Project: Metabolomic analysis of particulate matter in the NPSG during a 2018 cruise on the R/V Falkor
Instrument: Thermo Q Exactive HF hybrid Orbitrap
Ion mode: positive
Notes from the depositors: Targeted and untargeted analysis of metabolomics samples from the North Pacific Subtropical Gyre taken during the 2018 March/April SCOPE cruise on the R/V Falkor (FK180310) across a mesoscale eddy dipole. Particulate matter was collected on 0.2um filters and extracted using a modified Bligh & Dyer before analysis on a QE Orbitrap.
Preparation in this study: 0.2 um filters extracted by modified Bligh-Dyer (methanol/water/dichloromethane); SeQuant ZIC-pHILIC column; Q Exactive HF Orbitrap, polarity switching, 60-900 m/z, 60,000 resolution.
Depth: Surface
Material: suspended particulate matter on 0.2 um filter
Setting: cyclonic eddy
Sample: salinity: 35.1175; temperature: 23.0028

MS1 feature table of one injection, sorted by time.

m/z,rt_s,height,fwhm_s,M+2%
77.039,5,1.7e5,5,-
60.053,5,1.5e5,6,-
101.035,5,7.9e4,5,-
228.069,5,6.1e4,5,-
61.054,5,5.0e4,6,-
231.116,6,2.1e5,5,-
219.047,6,1.5e5,5,-
140.082,6,1.4e5,6,-
100.040,6,1.1e5,5,-
62.024,6,8.8e4,3,-
93.022,7,1.1e5,10,-
134.071,8,1.8e5,6,-
70.041,8,1.2e5,3,-
215.164,9,1.6e5,12,-
85.077,9,1.1e5,13,-
234.077,9,1.1e5,276,-
179.143,9,9.0e4,116,-
193.159,9,8.5e4,4,-
173.117,9,6.7e4,13,-
353.236,9,6.5e4,28,-
103.087,9,6.3e4,26,-
137.984,9,6.0e4,5,-
175.148,9,5.6e4,4,-
136.112,10,1.5e5,475,-
197.154,10,1.1e5,32,-
151.148,10,8.7e4,59,-
307.195,10,8.3e4,123,-
167.143,10,7.9e4,125,-
185.154,10,7.2e4,119,-
161.132,10,6.8e4,15,-
173.081,10,5.7e4,6,-
223.169,10,5.4e4,5,-
215.128,11,2.5e5,466,-
102.092,11,2.3e5,462,-
271.115,11,1.3e5,375,-
365.237,11,8.1e4,113,-
160.097,11,6.3e4,45,-
110.105,11,5.3e4,10,-
163.033,12,6.9e4,87,-
96.089,12,5.7e4,10,-
119.090,12,5.7e4,6,-
141.055,14,5.6e4,12,-
136.076,15,2.2e5,31,-
70.066,15,2.1e5,42,-
94.547,15,6.2e4,14,-
214.107,15,6.0e4,15,-
227.091,15,6.0e4,32,-
184.097,15,5.9e4,11,-
408.259,16,2.2e5,116,-
247.166,16,7.2e4,86,-
105.045,17,6.1e4,42,-
313.126,17,6.0e4,27,-
369.189,18,7.4e4,109,-
387.200,18,6.4e4,29,-
259.154,18,4.8e4,7,-
295.152,18,6.6e4,78,-
87.056,18,6.3e4,59,-
385.221,18,5.5e4,15,-
108.081,19,1.5e5,53,-
448.291,19,8.5e4,114,-
363.221,19,8.1e4,120,-
309.168,19,5.1e4,9,-
137.107,20,5.6e4,19,-
164.107,20,5.3e4,6,-
299.185,21,6.8e4,53,-
454.265,21,5.9e4,17,-
97.040,21,5.9e4,20,-
200.128,21,5.8e4,16,-
112.051,23,5.0e4,16,-
394.207,24,5.2e4,9,-
83.086,24,5.0e4,8,-
198.113,25,6.0e4,30,-
138.055,26,7.6e4,91,-
183.161,26,6.1e4,8,-
119.090,26,5.8e4,8,-
476.285,26,5.6e4,7,-
346.222,27,2.4e5,366,-
452.249,27,5.7e4,16,-
265.143,28,6.0e4,40,-
446.275,28,5.6e4,9,-
167.118,29,7.1e4,85,-
64.016,30,1.6e5,95,-
111.067,30,5.5e4,21,-
420.223,30,5.1e4,8,-
492.281,30,4.9e4,8,-
140.079,31,5.0e4,15,-
237.159,31,4.9e4,10,-
207.124,31,4.7e4,9,-
147.080,32,6.1e4,5,-
418.280,32,5.5e4,19,-
102.067,32,4.4e4,7,-
184.097,33,5.8e4,4,-
141.054,34,5.2e4,6,-
466.265,35,6.7e4,30,-
60.064,35,6.5e4,65,-
243.207,35,6.2e4,55,-
118.123,36,6.7e4,79,-
259.154,36,5.2e4,12,-
317.159,36,5.2e4,11,-
97.040,36,4.9e4,12,-
259.118,37,6.9e4,93,-
345.190,37,6.3e4,31,-
336.326,37,4.5e4,6,-
232.118,38,5.1e4,16,-
339.142,38,4.6e4,11,-
128.107,39,4.7e4,8,-
446.275,41,5.5e4,18,-
140.079,42,5.8e4,22,-
420.223,42,5.3e4,6,-
216.159,42,5.2e4,11,-
379.216,42,4.9e4,6,-
143.107,42,4.7e4,7,-
406.207,43,4.9e4,9,-
94.547,43,6.7e4,19,-
107.049,43,4.6e4,9,-
362.181,44,5.5e4,11,-
454.265,44,5.4e4,12,-
116.071,46,6.6e4,57,-
466.301,46,6.3e4,30,-
283.282,46,4.3e4,8,-
111.067,47,5.3e4,14,-
330.264,47,5.0e4,10,-
205.122,48,6.0e4,14,-
420.223,48,5.6e4,7,-
173.117,48,4.7e4,14,-
150.091,49,1.6e5,492,-
355.174,49,6.5e4,69,-
476.285,49,6.2e4,56,-
198.113,49,5.6e4,52,-
388.269,49,5.3e4,8,-
393.232,49,5.1e4,22,-
137.133,49,5.0e4,14,-
186.160,49,5.0e4,7,-
385.184,50,8.0e4,114,-
103.087,50,6.7e4,18,-
281.174,50,5.3e4,25,-
100.025,50,4.7e4,13,-
359.206,51,5.7e4,29,-
96.089,51,5.7e4,25,-
290.269,51,5.5e4,17,-
391.284,51,5.4e4,9,-
335.978,51,5.1e4,13,-
149.060,53,4.7e4,7,-
278.211,54,6.2e4,20,-
147.092,54,5.9e4,46,-
149.014,54,5.3e4,8,-
227.091,54,5.2e4,20,-
164.107,54,4.8e4,13,-
137.107,55,6.0e4,20,-
494.296,56,6.8e4,88,-
336.326,56,5.8e4,8,-
218.102,56,5.2e4,7,-
232.118,56,5.1e4,31,-
228.131,57,6.3e4,64,-
268.154,58,7.1e4,119,-
140.143,58,4.6e4,6,-
478.301,59,7.1e4,95,-
141.054,59,5.5e4,35,-
492.280,59,4.8e4,10,-
87.092,60,2.3e5,5,-
97.040,60,5.8e4,14,-
205.122,60,5.5e4,14,-
454.265,61,7.0e4,42,-
315.142,61,5.6e4,46,-
350.253,63,5.9e4,40,-
117.102,63,5.8e4,21,-
119.090,63,5.8e4,19,-
345.190,63,5.7e4,21,-
466.301,63,5.4e4,20,-
338.181,64,4.8e4,16,-
394.207,65,5.6e4,19,-
323.187,65,4.6e4,11,-
71.050,66,5.6e4,20,-
420.223,67,5.8e4,17,-
317.160,67,5.7e4,33,-
142.052,68,8.4e4,97,-
214.107,68,5.9e4,59,-
143.107,68,5.6e4,19,-
244.118,68,4.9e4,11,-
140.143,68,4.8e4,6,-
164.107,68,4.8e4,13,-
94.547,69,8.4e4,19,-
147.080,69,6.4e4,26,-
147.092,69,5.8e4,35,-
452.249,69,5.7e4,38,-
466.265,69,5.7e4,23,-
284.149,69,5.4e4,15,-
227.201,69,4.3e4,6,-
105.045,70,6.6e4,43,-
251.985,71,5.2e4,21,-
161.132,73,5.7e4,12,-
184.097,73,5.4e4,37,-
388.269,74,5.9e4,5,-
119.090,74,5.1e4,11,-
140.079,74,5.1e4,10,-
142.123,74,4.9e4,8,-
96.089,74,4.7e4,9,-
256.154,75,6.7e4,45,-
313.126,75,6.2e4,26,-
315.300,75,5.5e4,15,-
354.051,75,5.4e4,5,-
357.098,76,2.0e5,89,-
285.030,76,7.9e4,98,-
462.270,76,7.5e4,83,-
379.216,76,5.6e4,11,-
101.079,77,7.1e4,87,-
100.025,77,5.9e4,16,-
259.154,77,5.5e4,6,-
127.112,77,5.4e4,24,-
359.168,77,5.4e4,5,-
305.179,77,4.6e4,9,-
373.093,78,9.0e4,91,-
221.154,78,5.2e4,6,-
113.071,79,5.6e4,14,-
387.200,80,7.4e4,72,-
139.086,80,5.6e4,15,-
276.217,80,5.0e4,7,-
103.087,80,6.2e4,9,-
212.136,80,5.4e4,17,-
218.102,80,4.7e4,9,-
111.067,82,5.1e4,7,-
379.216,83,4.5e4,4,-
149.082,85,5.0e4,19,-
315.300,86,5.9e4,10,-
60.064,87,6.2e4,13,-
137.107,87,5.2e4,7,-
420.223,87,4.8e4,5,-
111.067,88,5.5e4,6,-
200.128,88,5.0e4,9,-
411.989,89,5.1e4,12,-
161.132,91,6.8e4,22,-
299.185,91,6.7e4,36,-
140.079,91,5.3e4,9,-
306.227,91,6.4e4,6,-
336.326,91,6.0e4,25,-
94.547,91,6.0e4,6,-
315.142,91,5.8e4,15,-
393.232,91,5.4e4,19,-
278.211,91,5.3e4,19,-
466.265,92,6.4e4,12,-
313.143,92,6.1e4,7,-
353.236,92,5.9e4,27,-
452.249,92,5.8e4,5,-
173.117,92,5.5e4,27,-
385.221,92,5.4e4,14,-
343.212,92,5.0e4,6,-
332.207,93,2.4e5,354,-
287.148,93,1.6e5,25,-
432.238,93,1.2e5,11,-
415.211,93,1.1e5,9,-
329.195,93,7.2e4,108,-
394.207,94,5.9e4,13,-
97.040,94,5.8e4,24,-
391.284,96,6.3e4,19,-
128.107,96,6.2e4,12,-
318.112,97,1.5e5,7,-
231.116,97,1.0e5,8,-
158.027,97,9.3e4,6,-
267.195,97,7.0e4,6,-
116.071,97,6.5e4,13,-
249.185,97,5.4e4,5,-
320.170,98,2.0e5,54,-
272.186,98,1.5e5,30,-
259.147,98,1.3e5,7,-
163.075,98,1.0e5,482,-
398.994,98,6.4e4,10,-
255.159,99,2.5e5,41,-
192.138,99,2.0e5,8,-
98.985,99,1.5e5,5,-
237.911,99,7.9e4,101,-
193.159,99,6.6e4,10,-
235.132,99,6.3e4,64,-
426.270,99,5.6e4,8,-
219.123,101,2.7e5,5,-
151.148,101,7.0e4,51,-
200.165,101,6.9e4,9,-
94.547,101,6.2e4,6,-
223.097,101,5.9e4,12,-
220.133,102,1.4e5,10,-
239.164,102,1.1e5,105,-
300.181,102,9.9e4,109,-
383.205,102,6.9e4,13,-
139.086,102,6.5e4,19,-
119.090,102,6.0e4,20,-
362.181,102,5.9e4,46,-
446.275,102,5.8e4,8,-
388.269,102,5.8e4,10,-
306.227,102,5.6e4,5,-
377.237,102,4.9e4,8,-
163.133,102,9.5e4,4,-
288.217,102,9.2e4,115,-
243.159,102,7.6e4,116,-
149.060,102,6.4e4,10,-
223.169,103,6.2e4,4,-
462.271,104,8.5e4,23,-
506.298,104,8.0e4,6,-
399.199,104,7.8e4,117,-
221.154,104,7.3e4,25,-
107.049,104,6.8e4,14,-
84.081,104,6.6e4,94,-
227.092,104,5.8e4,14,-
476.306,105,1.6e5,6,-
122.071,105,7.4e4,92,-
270.170,105,6.8e4,23,-
315.143,105,6.7e4,9,-
280.139,105,6.6e4,5,-
385.221,105,6.1e4,16,-
96.089,105,5.5e4,16,-
194.154,107,1.4e5,9,-
153.102,107,8.1e4,310,-
295.152,107,6.5e4,16,-
243.207,107,6.4e4,37,-
163.033,107,5.9e4,9,-
343.211,107,5.6e4,13,-
99.092,108,1.8e5,6,-
169.122,108,1.7e5,37,-
193.144,108,1.3e5,7,-
209.154,108,1.1e5,358,-
251.164,108,9.1e4,328,-
207.138,108,9.0e4,295,-
231.143,108,8.7e4,5,-
167.118,108,7.0e4,44,-
127.112,108,6.4e4,16,-
232.118,108,5.9e4,7,-
200.128,108,5.8e4,11,-
289.248,109,1.1e5,7,-
266.173,109,1.1e5,6,-
327.201,111,2.1e5,6,-
281.174,111,5.9e4,18,-
313.126,111,5.3e4,7,-
149.133,112,8.8e4,398,-
221.117,112,8.3e4,330,-
159.117,112,8.0e4,112,-
237.112,112,7.3e4,130,-
338.181,112,5.8e4,8,-
191.107,112,9.0e4,300,-
244.118,113,6.4e4,17,-
124.112,113,5.5e4,8,-
385.110,114,8.6e4,5,-
145.101,114,5.3e4,7,-
143.107,115,8.4e4,30,-
128.107,115,6.2e4,10,-
96.089,115,5.8e4,6,-
212.164,116,2.2e5,7,-
230.175,116,1.8e5,12,-
213.148,116,1.8e5,468,-
123.092,116,1.5e5,448,-
256.155,116,7.7e4,34,-
302.196,117,2.2e5,43,-
147.931,117,1.7e5,5,-
149.931,117,1.6e5,5,-
279.890,117,1.4e5,6,-
277.890,117,1.0e5,5,-
265.143,117,7.1e4,49,-
358.260,117,6.3e4,6,-
110.105,117,6.3e4,16,-
478.301,117,5.7e4,5,-
330.228,117,5.5e4,5,-
116.118,118,6.6e4,14,-
285.030,118,5.7e4,7,-
248.186,119,5.4e4,5,-
135.102,121,1.8e5,23,-
117.103,121,1.2e5,11,-
169.050,121,9.1e4,22,-
127.112,121,6.6e4,13,-
225.112,122,2.3e5,474,-
230.139,122,1.8e5,466,-
133.086,122,1.6e5,5,-
177.127,122,1.4e5,450,-
316.175,122,1.3e5,207,-
214.144,122,1.2e5,96,-
225.123,122,1.2e5,44,-
192.102,122,1.2e5,453,-
330.191,122,1.2e5,118,-
199.133,122,1.2e5,103,-
211.097,122,1.2e5,247,-
247.138,122,1.1e5,6,-
173.117,122,8.5e4,13,-
301.126,122,8.4e4,114,-
318.155,122,8.4e4,126,-
362.253,122,8.4e4,127,-
321.211,122,8.3e4,115,-
147.080,122,8.3e4,93,-
315.143,122,7.6e4,8,-
205.122,122,6.9e4,37,-
139.086,122,6.9e4,46,-
158.118,122,6.8e4,27,-
323.147,122,6.4e4,11,-
362.181,122,6.4e4,10,-
394.207,122,6.3e4,5,-
420.223,122,6.1e4,16,-
128.107,122,6.0e4,17,-
308.170,123,2.6e5,121,-
210.160,123,2.4e5,5,-
199.097,123,2.4e5,130,-
201.112,123,2.2e5,297,-
181.086,123,2.1e5,466,-
213.112,123,1.9e5,386,-
149.096,123,1.6e5,467,-
156.102,123,1.6e5,466,-
